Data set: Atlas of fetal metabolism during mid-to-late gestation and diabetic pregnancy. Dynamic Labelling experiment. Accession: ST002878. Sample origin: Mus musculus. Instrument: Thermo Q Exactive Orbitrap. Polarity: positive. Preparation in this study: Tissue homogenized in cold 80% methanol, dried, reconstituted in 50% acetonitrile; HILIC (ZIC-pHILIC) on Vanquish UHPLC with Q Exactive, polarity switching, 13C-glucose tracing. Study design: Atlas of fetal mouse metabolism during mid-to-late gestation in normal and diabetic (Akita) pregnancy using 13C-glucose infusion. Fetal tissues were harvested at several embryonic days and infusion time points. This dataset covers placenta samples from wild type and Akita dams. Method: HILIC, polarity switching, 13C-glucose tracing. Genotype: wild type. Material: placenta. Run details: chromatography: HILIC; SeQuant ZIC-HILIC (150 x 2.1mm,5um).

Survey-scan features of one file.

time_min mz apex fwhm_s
22.09 254.0626 6.7e3 285
22.09 278.9143 5.7e3 389
22.09 141.1018 4.8e3 252
22.09 225.1226 4.6e3 232
22.09 80.0249 4.5e3 767
22.09 356.8903 4.4e3 121
22.09 185.1531 4.3e3 154
22.09 173.0164 4.1e3 243
22.09 95.0398 4.1e3 118
22.09 137.0246 3.7e3 193
22.09 206.0664 3.5e3 43
22.09 201.1117 3.3e3 39
22.15 212.1081 2.0e4 239
22.15 139.0290 1.5e4 236
22.15 89.0712 8.5e3 382
22.15 165.0083 6.1e3 196
22.15 94.0654 4.4e3 550
22.15 103.0867 3.7e3 115
22.15 199.0957 3.5e3 160
22.15 120.0807 3.2e3 39
22.15 136.1118 3.1e3 26
22.15 774.7750 3.1e3 49
22.15 276.9322 3.0e3 20
22.15 334.9594 2.7e3 20
22.20 78.0134 1.1e4 226
22.20 217.0058 5.0e3 177
22.20 264.1583 4.5e3 170
22.20 98.0715 4.3e3 232
22.20 213.1103 3.9e3 36
22.20 394.8760 2.9e3 23
22.20 388.2525 2.6e3 40
22.26 612.8159 5.4e3 305
22.26 149.1169 3.3e3 75
22.26 76.0761 3.3e3 108
22.26 198.1232 3.2e3 95
22.31 102.0131 7.0e4 30
22.31 196.0800 1.4e4 330
22.31 280.1203 4.4e3 69
22.31 187.1071 4.2e3 416
22.31 124.1119 3.9e3 56
